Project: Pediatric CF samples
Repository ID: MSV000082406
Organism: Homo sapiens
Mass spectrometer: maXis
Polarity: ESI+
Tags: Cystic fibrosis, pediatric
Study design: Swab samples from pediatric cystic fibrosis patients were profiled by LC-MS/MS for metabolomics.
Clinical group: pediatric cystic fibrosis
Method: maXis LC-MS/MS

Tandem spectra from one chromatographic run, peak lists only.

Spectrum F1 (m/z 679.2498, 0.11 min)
367.1411(3), 366.1378(22), 365.1357(100), 338.1071(11), 337.1028(42)

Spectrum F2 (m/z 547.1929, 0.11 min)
338.1073(24), 337.1021(100), 233.0783(11)

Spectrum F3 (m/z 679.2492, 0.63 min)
367.1378(5), 366.1381(19), 365.1349(100), 338.1066(9), 337.1032(51)

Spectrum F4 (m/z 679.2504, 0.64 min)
367.1418(6), 366.1374(17), 365.1335(100), 338.1038(12), 337.1030(48)

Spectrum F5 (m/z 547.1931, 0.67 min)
338.1074(18), 337.1034(100), 233.0766(10)

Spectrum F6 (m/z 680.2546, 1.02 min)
367.1444(4), 366.1365(21), 365.1339(100), 338.1029(8), 337.1038(46)

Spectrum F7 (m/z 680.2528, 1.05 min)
367.1434(4), 366.1384(24), 365.1344(100), 338.1053(6), 337.1033(42)

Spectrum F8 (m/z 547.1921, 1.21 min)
339.1164(3), 338.1072(17), 337.1037(100), 234.0817(3), 233.0766(15)

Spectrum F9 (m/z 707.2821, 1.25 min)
604.7299(6), 598.8970(6), 560.9306(7), 558.7670(6), 465.0041(5), 444.7708(6), 443.0085(8), 441.0225(6), 436.9636(6), 413.2632(7), 367.1422(6), 366.1435(23), 365.1347(100), 337.0976(5), 270.9629(7), 233.0784(14), 164.9208(5), 163.0914(7)

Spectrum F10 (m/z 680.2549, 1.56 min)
367.1434(3), 366.1357(22), 365.1349(100), 338.1103(9), 337.1035(56)

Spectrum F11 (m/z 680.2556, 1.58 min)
366.1373(24), 365.1348(100), 338.1061(9), 337.1031(41)

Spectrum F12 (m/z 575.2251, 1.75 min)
540.6841(7), 459.0400(6), 444.9565(5), 400.9056(6), 396.9160(5), 372.0892(6), 368.1422(7), 367.1380(14), 366.1367(20), 365.1321(100), 339.1151(5), 338.1578(5), 338.1050(12), 337.1033(96), 275.0579(9), 261.1115(30), 163.0746(8), 142.9368(7)

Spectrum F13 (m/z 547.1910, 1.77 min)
470.5610(3), 338.1071(23), 337.1040(100), 233.0752(11)

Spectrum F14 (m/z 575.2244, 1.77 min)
399.0761(5), 398.9315(7), 387.8570(7), 383.1389(5), 374.9134(7), 369.2807(4), 366.1400(20), 365.1353(100), 354.0224(5), 341.0994(9), 338.1050(7), 337.1001(66), 298.8541(5), 262.1161(5), 261.1060(25), 257.0409(8), 233.0808(5), 214.9255(7)

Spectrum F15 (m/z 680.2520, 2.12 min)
367.1466(4), 366.1396(16), 365.1336(100), 338.1077(10), 337.1042(50)

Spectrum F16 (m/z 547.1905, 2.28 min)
414.0904(4), 409.0614(5), 387.9115(3), 339.1260(3), 338.1078(22), 337.2667(4), 337.1039(100), 233.0803(12)

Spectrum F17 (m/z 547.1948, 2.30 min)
338.1059(13), 337.1024(100), 233.0763(14)

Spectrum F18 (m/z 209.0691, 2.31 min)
202.0120(6), 200.0482(8), 199.0441(21), 197.0075(12), 190.9552(7), 183.0119(11), 181.0545(9), 149.0589(55), 145.0072(8), 137.1483(10), 105.0336(100)

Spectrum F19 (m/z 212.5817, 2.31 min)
170.9094(7), 165.0598(7), 161.9290(7), 151.0621(8), 151.0324(5), 150.0943(7), 150.0579(12), 150.0293(5), 149.0620(26), 131.9453(6), 105.0717(7), 105.0325(100), 77.0415(9)

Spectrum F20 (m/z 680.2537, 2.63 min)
367.1426(3), 366.1393(22), 365.1355(100), 338.1057(9), 337.1032(50)

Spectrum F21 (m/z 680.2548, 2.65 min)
367.1347(5), 366.1386(28), 365.1339(100), 338.1053(11), 337.1032(49)

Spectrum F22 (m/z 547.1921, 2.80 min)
338.1083(24), 337.1047(100), 233.0740(11)

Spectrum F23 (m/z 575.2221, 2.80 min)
558.1213(6), 455.0100(9), 393.0754(6), 366.1353(42), 365.1349(100), 359.1158(7), 347.0971(6), 347.0611(6), 339.8081(7), 338.1110(15), 337.1052(90), 271.1041(7), 265.1118(11), 263.1350(8), 261.1092(69), 201.0078(8), 143.0520(8), 127.0433(6)

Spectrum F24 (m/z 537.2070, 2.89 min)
527.7587(4), 521.2113(3), 379.0001(3), 338.1103(13), 337.1034(100), 248.0435(3), 225.1119(12)

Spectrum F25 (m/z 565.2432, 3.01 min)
417.0076(3), 394.1344(4), 366.1360(7), 365.1343(22), 338.1033(6), 337.1035(20), 282.0802(3), 258.0512(4), 254.1092(3), 253.1319(6), 252.1291(5), 251.1243(100), 249.1073(4), 219.0164(6), 201.0555(4), 137.0594(3), 134.0418(4), 133.0804(3)

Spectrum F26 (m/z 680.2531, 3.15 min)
367.1388(4), 366.1412(19), 365.1351(100), 338.1080(10), 337.1034(44)

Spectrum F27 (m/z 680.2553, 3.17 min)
366.1382(23), 365.1351(100), 338.1086(10), 337.1042(48)

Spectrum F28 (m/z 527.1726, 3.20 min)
525.2863(100), 467.1606(12), 447.1231(9), 383.1272(10), 366.0981(8), 339.1049(10), 338.1192(9), 337.1002(13), 308.0995(10), 302.1088(7), 283.1510(33), 281.1398(17), 234.1214(8), 199.0299(9), 175.0777(8), 125.0615(8), 121.1023(8), 95.0477(8)

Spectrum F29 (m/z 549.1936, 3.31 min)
549.1939(15), 387.1371(4), 366.1349(5), 365.1291(9), 339.1173(3), 338.1069(19), 337.1043(100), 239.1270(5), 234.0810(5), 233.0814(13), 149.0617(4), 136.0837(3)

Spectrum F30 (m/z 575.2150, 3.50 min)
575.2092(59), 366.1418(16), 365.1321(100), 338.1137(10), 337.1041(76), 330.1714(6), 329.0104(7), 317.1140(7), 287.0612(10), 261.1085(27), 235.0878(7), 235.0644(7), 233.0776(12), 227.1302(5), 202.1045(6), 152.0447(6), 149.1005(6), 149.0598(6)

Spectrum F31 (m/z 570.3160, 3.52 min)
570.3142(100), 365.1313(8), 343.1631(4), 339.1129(6), 337.1031(15), 304.1021(4), 265.1371(6), 253.1418(5), 250.1191(7), 249.1108(56), 237.0343(5), 235.0841(8), 225.0781(4), 219.1009(7), 211.0786(4), 181.0450(4), 177.1282(4), 157.0676(5)

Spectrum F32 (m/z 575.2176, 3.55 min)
485.1048(5), 366.1393(40), 365.1359(100), 338.1115(21), 337.1045(86), 328.6514(6), 311.0668(6), 282.0497(6), 265.1379(8), 262.1306(5), 261.1095(33), 246.0499(5), 243.0989(8), 233.0759(7), 227.1624(9), 225.0813(6), 204.0333(6), 181.0475(6)

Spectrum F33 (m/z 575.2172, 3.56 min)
575.2113(34), 427.1481(5), 367.1361(6), 366.1345(28), 365.2170(6), 365.1339(100), 344.1592(6), 338.1089(16), 337.1024(73), 310.1194(6), 266.1432(6), 265.1457(25), 263.1261(6), 261.1081(15), 249.2135(5), 195.0725(5), 127.1131(8), 103.0358(6)

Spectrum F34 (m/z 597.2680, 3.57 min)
567.3033(18), 366.1380(12), 351.1699(14), 338.1095(16), 337.1046(100), 289.1609(16), 283.1494(29), 281.1311(20), 267.1531(14), 253.1413(17), 249.1112(12), 235.1335(53), 217.1214(46), 211.1334(26), 205.0469(13), 197.0753(13), 193.1200(16), 137.0597(18)

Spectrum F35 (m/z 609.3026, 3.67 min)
366.1389(5), 365.1352(23), 337.1033(8), 295.1510(4), 293.1383(4), 268.1599(14), 267.1554(100)

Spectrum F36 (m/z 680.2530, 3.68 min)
366.1370(25), 365.1335(100), 338.1083(10), 337.1035(61)

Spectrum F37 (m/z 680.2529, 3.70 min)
367.1421(4), 366.1380(27), 365.1354(100), 338.1070(13), 337.1030(43)

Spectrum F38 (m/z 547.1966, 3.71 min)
545.2054(4), 379.1405(3), 339.1077(3), 338.1068(24), 337.1661(4), 337.1022(100), 295.1499(3), 285.0560(3), 233.0769(19)

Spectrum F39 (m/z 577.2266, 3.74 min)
577.2223(33), 479.2721(7), 366.1449(16), 365.1337(66), 338.1082(31), 337.1011(100), 325.0765(7), 307.1510(7), 294.0769(6), 267.1550(10), 266.1447(15), 265.1402(85), 263.1234(12), 262.1160(8), 261.1146(19), 249.1406(6), 233.0779(9), 147.1011(6)

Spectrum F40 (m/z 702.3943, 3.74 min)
702.3964(100), 522.9508(30), 509.1399(23), 483.0047(30), 411.2061(20), 407.0602(31), 399.0918(26), 386.1320(26), 365.1391(72), 347.1563(20), 344.1642(21), 320.1146(26), 305.0287(23), 301.0585(19), 261.0487(19), 175.1138(21), 163.0767(61), 95.0885(25)

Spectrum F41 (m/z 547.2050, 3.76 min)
365.1249(4), 339.1080(11), 338.1072(23), 337.1546(4), 337.1013(100), 307.1506(8), 305.1303(3), 265.1422(7), 235.1332(4), 233.0776(12), 149.0589(6)

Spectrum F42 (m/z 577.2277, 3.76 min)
577.2245(86), 445.1819(4), 431.1864(5), 366.1415(13), 365.1359(57), 350.8980(4), 349.1108(6), 338.1087(10), 337.1010(100), 267.1564(6), 266.1458(4), 265.1403(76), 264.1260(6), 263.1248(4), 261.1074(17), 233.0759(6), 167.0724(5), 150.0646(5)

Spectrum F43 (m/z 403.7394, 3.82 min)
383.1479(100), 381.1832(28), 368.1277(30), 331.1124(34), 330.1066(57), 321.0726(22), 316.0891(49), 315.0934(24), 307.0910(44), 287.0638(22), 284.1321(30), 283.1660(27), 177.1112(83), 167.0685(39), 163.0737(44), 134.0909(32), 133.0860(39), 107.0459(22)

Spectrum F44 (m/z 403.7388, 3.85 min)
331.1837(11), 318.1505(13), 284.1306(12), 273.1519(41), 273.0847(14), 272.1502(100), 247.0759(12), 221.1565(14), 217.0813(22), 179.0726(14), 177.1183(13), 177.0083(11), 173.0716(10), 172.0420(12), 167.0706(11), 149.0573(14), 144.0726(14), 133.0873(27)

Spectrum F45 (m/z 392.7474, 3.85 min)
390.2156(88), 325.1216(54), 323.1647(58), 253.0089(56), 248.0013(63), 247.0829(78), 239.0928(82), 227.1436(61), 201.1331(55), 199.1076(57), 198.0121(58), 189.0396(54), 183.0224(54), 181.0452(93), 167.0676(100), 145.1074(60), 140.0476(54), 133.1012(57)

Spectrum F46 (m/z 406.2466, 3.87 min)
404.1872(6), 285.0624(4), 283.1733(3), 273.1525(17), 272.1488(100), 257.0461(4), 247.0789(4), 245.2013(3), 243.0558(3), 203.0901(3), 183.0296(4), 179.0708(4), 177.1102(3), 167.0660(4), 142.1299(4), 134.0893(3), 133.0883(4), 95.0509(3)

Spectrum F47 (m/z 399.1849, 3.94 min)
399.1842(17), 383.1742(5), 381.1736(8), 363.1633(4), 249.1026(8), 248.1079(8), 247.1018(73), 231.0876(13), 230.0948(17), 229.0916(100), 212.0837(7), 211.0908(50), 203.1102(6), 195.0703(5), 193.0705(13), 192.0854(4), 173.0682(8), 125.0567(4)

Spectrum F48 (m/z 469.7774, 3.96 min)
468.2624(41), 468.2164(46), 467.2659(28), 283.1716(22), 268.0912(30), 263.0797(21), 261.1066(37), 233.0742(25), 221.1375(20), 177.1112(100), 175.1011(17), 155.1007(17), 144.0747(23), 135.0875(22), 133.0866(95), 131.0724(19), 124.0837(22), 89.0607(76)

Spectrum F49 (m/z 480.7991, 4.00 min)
479.2432(27), 337.0991(22), 282.1556(22), 281.1530(59), 221.1347(25), 195.1207(13), 187.1120(52), 177.1111(83), 175.0979(13), 161.0972(14), 149.0605(16), 147.0818(24), 133.0853(100), 133.0675(41), 131.0497(22), 107.0493(97), 102.0705(13), 89.0619(30)

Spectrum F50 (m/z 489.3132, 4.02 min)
327.0941(9), 295.0940(9), 283.1732(16), 281.1766(14), 281.1351(30), 281.0657(13), 280.0709(45), 279.1567(17), 279.1224(13), 279.0689(100), 277.1373(9), 277.1072(12), 251.0739(22), 233.0745(65), 225.0571(11), 177.1141(11), 133.0848(32), 105.0331(12)

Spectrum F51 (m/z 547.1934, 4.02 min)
338.1068(20), 337.1031(100), 233.0768(14), 181.0491(6)

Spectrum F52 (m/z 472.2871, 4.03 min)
364.1318(15), 334.1000(10), 283.0260(26), 268.0971(12), 265.1409(28), 264.1261(20), 263.1242(77), 262.1117(14), 261.1088(100), 259.0863(10), 245.1406(7), 239.0044(8), 234.0776(13), 233.0757(78), 217.0840(6), 149.0597(18), 133.0862(6), 108.0569(7)

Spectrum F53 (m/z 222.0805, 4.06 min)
207.0483(5), 201.0418(12), 200.0460(23), 199.0441(100), 191.0788(5), 182.0333(4), 181.0339(26), 175.0159(3), 163.0227(10), 149.0589(13), 147.0548(4), 145.0128(4), 121.0325(3), 106.0354(6), 105.0337(59), 101.0250(5)

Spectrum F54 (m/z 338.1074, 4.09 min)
286.0640(10), 285.0651(12), 267.0514(21), 249.0402(9), 233.0306(14), 219.0191(15), 216.0247(22), 215.0222(100), 207.0518(12), 198.0136(14), 197.0100(55), 181.0332(9), 178.9998(40), 160.9922(39), 149.0602(9), 145.0177(13), 106.0367(23), 105.0332(61)

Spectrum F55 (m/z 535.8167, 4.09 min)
337.0978(31), 327.1975(30), 325.1918(75), 325.1604(38), 325.1193(35), 324.1983(24), 323.1806(39), 323.1461(47), 285.0638(28), 283.1692(21), 267.0776(21), 233.0756(47), 221.1357(22), 188.1075(25), 178.1131(27), 177.1149(91), 133.0840(100), 89.0630(39)

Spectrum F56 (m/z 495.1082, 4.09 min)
303.0283(32), 297.1479(10), 286.0651(23), 285.0638(100), 285.0194(15), 283.1529(16), 279.1385(21), 267.0529(58), 249.0407(19), 237.0917(20), 233.0303(22), 215.0211(63), 197.0098(37), 185.0818(21), 179.0012(12), 151.0384(64), 133.0640(22), 125.0608(10)

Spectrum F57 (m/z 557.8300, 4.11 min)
515.1643(10), 366.0237(11), 365.0196(100), 351.1728(18), 349.1585(15), 347.0144(38), 337.1106(10), 283.1747(27), 233.0766(24), 222.1411(11), 221.1354(22), 188.1041(13), 178.1125(10), 177.1109(60), 144.0758(11), 133.0867(55), 124.0812(10), 89.0611(38)

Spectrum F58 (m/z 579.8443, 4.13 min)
367.1414(18), 366.1378(44), 365.1325(29), 339.1048(16), 337.1018(79), 309.1900(13), 283.1729(18), 267.1570(21), 233.0763(17), 221.1377(13), 210.1170(14), 188.1031(17), 177.1112(44), 166.0921(14), 134.0909(12), 133.0866(100), 89.0600(31), 87.0463(17)

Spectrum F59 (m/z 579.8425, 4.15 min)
437.0869(8), 367.1373(18), 366.1403(34), 365.1302(19), 338.1029(8), 337.1025(100), 305.1353(7), 283.1704(14), 268.1683(9), 267.1588(34), 265.1400(16), 263.0863(12), 221.1395(19), 188.1072(9), 177.1125(43), 133.0868(79), 131.0723(11), 89.0604(19)

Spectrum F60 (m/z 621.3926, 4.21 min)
619.8276(7), 366.1365(8), 365.1927(8), 365.1342(22), 337.0998(24), 309.1931(10), 305.1342(9), 283.1739(10), 279.1549(9), 278.1057(15), 277.1057(100), 221.1340(15), 188.1030(9), 178.1140(9), 177.1125(26), 166.0909(9), 133.0848(30), 89.0592(7)

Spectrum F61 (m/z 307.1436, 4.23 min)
227.0793(5), 210.0724(5), 209.0691(100), 191.0584(30), 173.0505(15), 155.0379(12)

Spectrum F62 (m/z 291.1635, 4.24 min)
291.1609(4), 275.1451(3), 273.1546(17), 256.1408(4), 255.1443(7), 232.1092(4), 231.1066(10), 213.0938(7), 210.0752(4), 209.0670(15), 195.0880(9), 194.0934(22), 193.0917(100), 191.0573(7), 176.0784(4), 175.0817(12), 158.0713(6), 157.0708(10)

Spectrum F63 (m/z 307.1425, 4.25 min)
227.0791(9), 210.0746(7), 209.0685(100), 192.0627(4), 191.0579(31), 173.0473(19), 155.0375(9)

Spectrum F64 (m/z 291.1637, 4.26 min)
291.1612(5), 274.1576(10), 273.1553(12), 232.1118(5), 231.1039(9), 215.0244(6), 210.0729(5), 209.0682(10), 195.0837(5), 194.0914(28), 193.0904(100), 191.0583(10), 189.0704(4), 187.1126(5), 175.0827(17), 157.0708(11), 139.0562(6), 96.0782(8)

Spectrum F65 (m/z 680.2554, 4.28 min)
367.1385(4), 366.1367(23), 365.1337(100), 338.1056(9), 337.1031(51)

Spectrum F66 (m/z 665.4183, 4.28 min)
462.1826(11), 365.1330(28), 352.2121(12), 351.2133(54), 351.1720(12), 351.1469(16), 350.1934(14), 349.1958(100), 349.1464(14), 339.1137(13), 338.1202(14), 337.1038(83), 325.2063(12), 323.1476(16), 265.1563(15), 166.0896(23), 133.0842(18), 87.0607(10)

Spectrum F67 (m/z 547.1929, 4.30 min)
338.1066(20), 337.1034(100), 233.0784(12)

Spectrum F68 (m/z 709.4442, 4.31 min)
562.8232(4), 469.2696(3), 409.0635(4), 397.2375(5), 397.1852(6), 395.1932(6), 367.1991(5), 366.1392(36), 365.1342(100), 363.1687(4), 347.1853(4), 337.1005(13), 232.1252(3), 221.1354(6), 199.1307(3), 177.1124(12), 143.0807(3), 133.0877(11)

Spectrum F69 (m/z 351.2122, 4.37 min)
351.2133(100), 349.2154(6), 349.1613(6), 333.2004(6), 314.9053(4), 247.0857(6), 216.0636(4), 215.0222(13), 203.0739(6), 200.0473(6), 181.0474(4), 170.0619(5), 161.0622(4), 154.0889(4), 149.0603(4), 145.0534(4), 139.0003(4), 105.0312(6)

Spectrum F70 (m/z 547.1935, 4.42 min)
339.1109(5), 338.1073(12), 337.1038(100), 335.1794(10), 233.0782(14)

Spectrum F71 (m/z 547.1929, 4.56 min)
339.1113(4), 338.1069(21), 337.1036(100), 233.0789(13)

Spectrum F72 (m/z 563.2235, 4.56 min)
407.1931(9), 391.1793(6), 338.1072(18), 337.1036(100), 335.1842(10), 319.1485(7), 313.2458(6), 285.1737(7), 279.1577(7), 251.1351(14), 249.1475(9), 249.1079(10), 247.0877(11), 233.0814(11), 220.0871(7), 217.0802(10), 148.0547(7), 121.0638(9)

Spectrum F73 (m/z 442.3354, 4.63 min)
439.1964(7), 372.9998(7), 334.0554(7), 315.0872(7), 273.1096(6), 267.1275(14), 247.0836(7), 233.0779(100), 229.0650(8), 205.1130(10), 199.0459(6), 197.0932(7), 153.1114(7), 149.0578(12), 135.0811(7), 133.1010(12), 105.0346(8), 50.0304(7)

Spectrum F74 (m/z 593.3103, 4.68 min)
400.0865(4), 397.2305(4), 366.1367(14), 365.1341(100), 337.1089(22), 283.1846(4), 281.1732(5), 279.1640(4), 277.1705(7), 267.1564(6), 251.1579(5), 233.0752(5), 216.9097(4), 211.0818(4), 203.0587(5), 188.0818(4), 141.0970(4), 107.0455(4)
